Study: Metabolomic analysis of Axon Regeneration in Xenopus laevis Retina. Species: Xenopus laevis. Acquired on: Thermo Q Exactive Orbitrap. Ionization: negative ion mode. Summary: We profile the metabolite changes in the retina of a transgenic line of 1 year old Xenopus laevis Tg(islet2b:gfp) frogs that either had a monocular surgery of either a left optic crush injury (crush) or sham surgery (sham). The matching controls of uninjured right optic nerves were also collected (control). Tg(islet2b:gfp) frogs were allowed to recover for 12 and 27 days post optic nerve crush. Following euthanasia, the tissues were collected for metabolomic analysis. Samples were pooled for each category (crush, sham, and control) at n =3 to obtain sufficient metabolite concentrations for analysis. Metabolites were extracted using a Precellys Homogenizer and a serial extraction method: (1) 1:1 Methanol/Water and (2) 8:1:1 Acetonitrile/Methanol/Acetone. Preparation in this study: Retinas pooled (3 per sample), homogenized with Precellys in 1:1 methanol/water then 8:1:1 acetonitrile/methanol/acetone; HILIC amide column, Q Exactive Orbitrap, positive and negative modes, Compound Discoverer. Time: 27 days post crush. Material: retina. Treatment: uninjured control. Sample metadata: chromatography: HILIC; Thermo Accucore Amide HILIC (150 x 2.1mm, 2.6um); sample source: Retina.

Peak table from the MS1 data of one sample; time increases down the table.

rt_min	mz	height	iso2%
9.31	208.0642	1.6e4	38
9.31	158.9777	1.6e4	-
9.31	172.8671	1.2e4	-
9.31	82.9706	8.2e3	-
9.31	128.9585	6.9e3	-
9.31	226.9657	5.4e3	-
9.31	189.9309	4.6e3	-
9.31	235.0834	3.1e3	-
9.31	242.9434	2.3e3	-
9.31	240.9815	1.9e3	-
9.33	80.9736	3.3e4	-
9.33	102.9556	1.1e4	-
9.33	92.0058	9.0e3	-
9.33	82.9528	6.4e3	-
9.35	172.0872	3.7e4	-
9.35	105.0181	2.5e4	-
9.35	248.9604	1.6e4	-
9.35	119.0338	9.1e3	-
9.35	127.0002	9.1e3	-
9.35	134.8650	6.8e3	-
9.35	172.9934	6.4e3	-
9.35	316.9480	6.2e3	-
9.35	194.9881	4.0e3	-
9.35	262.9763	3.7e3	-
9.35	196.9464	3.5e3	-
9.35	160.9752	2.8e3	-
9.35	188.9711	2.1e3	-
9.42	162.8382	1.7e4	-
9.42	789.4062	1.7e3	-
9.45	164.8353	2.1e4	-
9.45	80.9736	1.9e4	-
9.45	105.0181	1.2e4	-
9.45	158.9777	1.1e4	-
9.45	102.9556	7.5e3	-
9.56	172.0872	4.4e4	-
9.56	180.9724	4.3e4	-
9.56	190.9278	2.9e4	-
9.56	132.8668	2.6e4	-
9.56	170.8701	2.5e4	-
9.56	208.0643	1.9e4	-
9.56	248.9604	1.9e4	-
9.56	134.8638	1.7e4	-
9.56	172.8671	1.7e4	-
9.56	158.8458	1.6e4	-
9.56	119.0338	1.4e4	-
9.56	204.9436	1.3e4	-
9.56	180.8989	1.2e4	-
9.56	128.9585	1.1e4	-
9.56	127.0002	1.1e4	-
9.56	174.9554	9.1e3	-
9.56	170.9435	8.7e3	-
9.56	258.9159	7.3e3	-
9.56	172.9934	6.8e3	-
9.56	166.8324	6.6e3	-
9.56	82.9706	6.4e3	-
9.56	226.9657	6.0e3	-
9.56	189.9309	5.8e3	-
9.56	238.9314	5.7e3	-
9.56	210.0613	5.7e3	-
9.56	194.9881	5.6e3	-
9.56	235.0834	5.5e3	-
9.56	130.9563	4.9e3	-
9.56	248.8871	4.9e3	-
9.56	218.0931	4.6e3	-
9.56	208.9342	4.3e3	-
9.56	140.9851	4.3e3	-
9.56	129.9747	3.9e3	-
9.56	104.9527	3.8e3	-
9.56	330.9638	3.6e3	-
9.56	262.9762	3.5e3	-
9.56	421.2269	3.4e3	-
9.56	159.9785	2.9e3	-
9.56	172.9405	2.9e3	-
9.56	264.9346	2.4e3	-
9.56	136.8616	2.3e3	-
9.57	316.9480	6.4e3	-
9.63	87.7115	1.8e3	-
9.66	162.8382	2.0e4	-
9.66	789.3761	2.0e3	-
9.70	102.9556	4.1e3	-
9.75	105.0181	2.7e4	-
9.75	80.9736	2.3e4	-
9.75	82.9706	7.7e3	-
9.77	180.9724	1.7e4	-
9.78	164.8353	2.8e4	-
9.78	132.8667	1.3e4	-
9.78	158.9777	1.1e4	-
9.78	134.8638	8.7e3	-
9.78	127.0002	8.5e3	-
9.78	136.8615	3.1e3	-
9.78	87.7103	2.0e3	-
9.78	789.3926	1.9e3	-
9.84	190.9278	2.0e4	-
9.84	80.9736	1.6e4	-
9.84	173.0906	3.8e3	-
9.84	158.9902	2.9e3	-
9.85	180.9724	2.6e4	-
9.85	132.8668	1.7e4	-
9.85	208.0642	1.6e4	-
9.85	248.9604	1.3e4	-
